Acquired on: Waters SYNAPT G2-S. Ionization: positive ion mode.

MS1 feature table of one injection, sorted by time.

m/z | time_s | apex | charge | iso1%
825.772 | 615 | 4.9e2 | - | -
516.426 | 615 | 4.6e2 | - | -
829.724 | 615 | 4.2e2 | - | -
789.635 | 615 | 4.1e2 | - | -
776.539 | 615 | 3.9e2 | - | -
313.188 | 615 | 3.9e2 | - | -
250.178 | 615 | 3.7e2 | - | -
855.741 | 615 | 3.4e2 | - | -
473.399 | 616 | 1.9e3 | 1 | 37
511.354 | 616 | 1.7e3 | 1 | 30
638.487 | 616 | 4.6e2 | - | -
826.628 | 616 | 4.3e2 | - | -
675.516 | 616 | 3.8e2 | - | -
703.505 | 617 | 1.3e3 | - | -
725.518 | 617 | 1.1e3 | 2 | 69
726.537 | 617 | 6.6e2 | 1 | 46
829.669 | 617 | 3.7e2 | - | -
681.494 | 618 | 2.3e3 | 2 | 65
312.324 | 618 | 4.6e2 | - | -
217.105 | 618 | 4.5e2 | - | -
826.619 | 618 | 4.2e2 | - | -
851.789 | 618 | 3.7e2 | - | -
843.685 | 619 | 5.6e2 | - | -
659.983 | 620 | 2.1e3 | 2 | 40
857.700 | 620 | 5.0e2 | - | -
637.467 | 621 | 4.3e3 | 2 | 65
420.346 | 621 | 1.2e3 | - | -
615.455 | 622 | 5.5e3 | 2 | 56
859.602 | 622 | 1.1e3 | 1 | 59
612.555 | 622 | 1.0e3 | 1 | 60
420.319 | 622 | 3.5e2 | - | -
593.440 | 623 | 4.6e3 | 2 | 65
459.272 | 623 | 8.3e2 | - | -
577.337 | 623 | 5.0e2 | - | -
523.339 | 623 | 4.5e2 | - | -
831.682 | 623 | 4.5e2 | - | -
171.149 | 624 | 6.3e2 | - | -
571.427 | 625 | 3.7e3 | 2 | 81
566.389 | 625 | 4.4e2 | - | -
796.731 | 625 | 3.8e2 | - | -
845.682 | 625 | 3.7e2 | - | -
549.414 | 626 | 4.1e3 | 2 | 61
527.402 | 627 | 3.6e3 | 2 | 72
606.467 | 627 | 1.7e3 | 2 | 85
518.889 | 627 | 1.4e3 | - | -
871.717 | 627 | 4.9e2 | - | -
1046.764 | 627 | 3.7e2 | 1 | 67
505.390 | 628 | 2.6e3 | - | -
1002.727 | 628 | 8.1e2 | 1 | 45
497.376 | 628 | 7.5e2 | - | -
770.566 | 628 | 3.4e2 | - | -
457.271 | 629 | 7.7e3 | 1 | 28
441.297 | 629 | 7.5e3 | 1 | 26
948.723 | 629 | 8.2e2 | - | -
796.739 | 629 | 6.1e2 | - | -
645.459 | 629 | 5.7e2 | - | -
824.768 | 631 | 1.1e3 | - | -
419.316 | 631 | 7.8e2 | - | -
810.748 | 631 | 7.5e2 | - | -
838.785 | 631 | 5.6e2 | - | -
768.707 | 631 | 5.2e2 | - | -
326.377 | 631 | 5.1e2 | - | -
357.214 | 631 | 4.8e2 | - | -
850.784 | 631 | 4.7e2 | - | -
275.163 | 631 | 4.3e2 | - | -
876.801 | 631 | 4.2e2 | 1 | 60
906.692 | 631 | 4.2e2 | - | -
335.125 | 631 | 3.7e2 | - | -
280.096 | 631 | 3.6e2 | - | -
958.703 | 632 | 1.8e3 | 1 | 62
688.490 | 632 | 8.1e2 | - | -
1003.737 | 632 | 4.8e2 | - | -
834.752 | 632 | 4.1e2 | - | -
561.360 | 632 | 3.8e2 | - | -
684.203 | 633 | 1.7e3 | 1 | 58
860.668 | 633 | 1.7e3 | - | -
959.699 | 633 | 6.4e2 | - | -
776.538 | 633 | 5.0e2 | - | -
504.436 | 633 | 4.4e2 | - | -
150.113 | 633 | 3.5e2 | - | -
914.677 | 634 | 3.7e3 | 1 | 43
447.404 | 634 | 8.7e2 | - | -
817.651 | 634 | 6.1e2 | 1 | 48
935.606 | 634 | 4.8e2 | 1 | 58
844.690 | 634 | 4.7e2 | - | -
124.087 | 635 | 8.1e2 | - | -
772.616 | 636 | 1.6e3 | 1 | 42
816.654 | 636 | 4.7e2 | - | -
355.281 | 636 | 4.4e2 | - | -
439.194 | 636 | 3.7e2 | - | -
867.666 | 636 | 3.5e2 | - | -
728.589 | 637 | 1.4e3 | - | -
902.813 | 637 | 3.4e2 | - | -
870.650 | 638 | 4.9e3 | 1 | 49
891.589 | 638 | 7.5e2 | - | -
682.507 | 638 | 5.4e2 | - | -
869.696 | 638 | 4.5e2 | - | -
684.564 | 639 | 1.5e3 | 1 | 35
284.331 | 639 | 7.0e2 | - | -
891.578 | 639 | 5.8e2 | 1 | 64
848.773 | 639 | 4.5e2 | - | -
726.527 | 639 | 3.9e2 | - | -
481.472 | 639 | 3.5e2 | - | -
829.660 | 639 | 3.5e2 | - | -
640.535 | 640 | 1.2e3 | - | -
445.264 | 640 | 8.7e2 | - | -
489.209 | 640 | 7.9e2 | - | -
847.564 | 640 | 6.3e2 | 1 | 77
533.311 | 640 | 4.8e2 | - | -
813.600 | 640 | 4.3e2 | - | -
826.624 | 641 | 6.9e3 | 1 | 45
596.509 | 641 | 1.0e3 | - | -
847.553 | 641 | 8.8e2 | 1 | 55
542.569 | 641 | 5.3e2 | - | -
488.394 | 642 | 6.3e3 | 1 | 29
803.526 | 642 | 1.4e3 | - | -
447.404 | 643 | 7.2e2 | - | -
719.512 | 643 | 4.2e2 | - | -
473.308 | 643 | 4.0e2 | - | -
792.670 | 643 | 3.5e2 | - | -
635.488 | 644 | 2.1e3 | 2 | 81
471.286 | 644 | 7.2e2 | 1 | 47
228.204 | 644 | 5.5e2 | - | -
782.598 | 645 | 7.1e3 | 1 | 42
696.649 | 645 | 1.5e3 | 1 | 62
804.527 | 645 | 6.5e2 | - | -
787.554 | 645 | 5.5e2 | 1 | 68
801.686 | 645 | 3.6e2 | - | -
610.184 | 647 | 3.3e3 | 1 | 56
355.070 | 647 | 9.6e2 | 1 | 36
455.314 | 647 | 8.0e2 | - | -
743.527 | 647 | 7.9e2 | 1 | 45
818.670 | 647 | 6.0e2 | - | -
824.765 | 647 | 5.5e2 | - | -
566.387 | 647 | 4.9e2 | - | -
841.657 | 647 | 4.4e2 | - | -
550.346 | 647 | 4.1e2 | - | -
792.587 | 647 | 4.0e2 | - | -
506.321 | 647 | 3.9e2 | - | -
759.502 | 648 | 1.3e3 | 1 | 55
843.683 | 648 | 6.4e2 | - | -
782.720 | 648 | 5.0e2 | - | -
829.667 | 648 | 4.9e2 | - | -
794.720 | 648 | 4.3e2 | - | -
797.742 | 648 | 4.1e2 | - | -
738.572 | 649 | 6.6e3 | 1 | 41
716.479 | 649 | 9.5e2 | - | -
817.667 | 649 | 5.9e2 | - | -
588.555 | 649 | 3.8e2 | - | -
565.395 | 649 | 3.5e2 | - | -
699.502 | 650 | 1.3e3 | - | -
759.223 | 650 | 1.0e3 | - | -
928.695 | 650 | 7.8e2 | - | -
565.566 | 650 | 3.6e2 | - | -
489.288 | 651 | 6.0e2 | - | -
351.142 | 651 | 4.0e2 | - | -
891.663 | 651 | 3.5e2 | - | -
787.573 | 651 | 3.5e2 | 1 | 70
760.217 | 652 | 8.0e2 | - | -
871.712 | 652 | 4.7e2 | - | -
603.529 | 652 | 4.2e2 | - | -
796.727 | 652 | 3.6e2 | - | -
721.537 | 652 | 3.5e2 | - | -
715.475 | 653 | 1.7e3 | - | -
666.638 | 653 | 7.4e2 | - | -
700.513 | 653 | 6.4e2 | - | -
587.548 | 653 | 5.7e2 | - | -
677.434 | 653 | 5.5e2 | - | -
870.641 | 653 | 4.8e2 | - | -
848.769 | 653 | 4.3e2 | - | -
311.298 | 653 | 3.9e2 | - | -
250.177 | 653 | 3.6e2 | - | -
696.656 | 653 | 3.5e2 | - | -
814.591 | 653 | 3.4e2 | - | -
694.545 | 654 | 3.8e3 | 1 | 38
655.474 | 654 | 1.3e3 | 1 | 42
650.519 | 654 | 1.2e3 | 1 | 31
671.447 | 654 | 9.4e2 | 1 | 55
682.517 | 654 | 6.2e2 | 1 | 43
661.464 | 654 | 5.9e2 | - | -
700.505 | 654 | 4.5e2 | - | -
964.766 | 654 | 4.3e2 | 1 | 97
759.213 | 654 | 4.2e2 | - | -
523.473 | 654 | 3.5e2 | - | -
789.642 | 654 | 3.5e2 | - | -
671.455 | 655 | 9.0e2 | 1 | 57
703.447 | 655 | 5.6e2 | - | -
758.220 | 656 | 1.0e3 | - | -
258.279 | 656 | 7.1e2 | - | -
414.270 | 656 | 4.1e2 | - | -
489.282 | 656 | 3.6e2 | - | -
739.581 | 657 | 6.1e2 | - | -
431.349 | 657 | 4.7e2 | - | -
638.485 | 657 | 4.5e2 | - | -
745.596 | 657 | 3.9e2 | - | -
855.682 | 657 | 3.8e2 | - | -
826.616 | 658 | 5.5e2 | - | -
732.520 | 658 | 5.2e2 | - | -
846.704 | 658 | 4.9e2 | - | -
726.534 | 658 | 4.8e2 | - | -
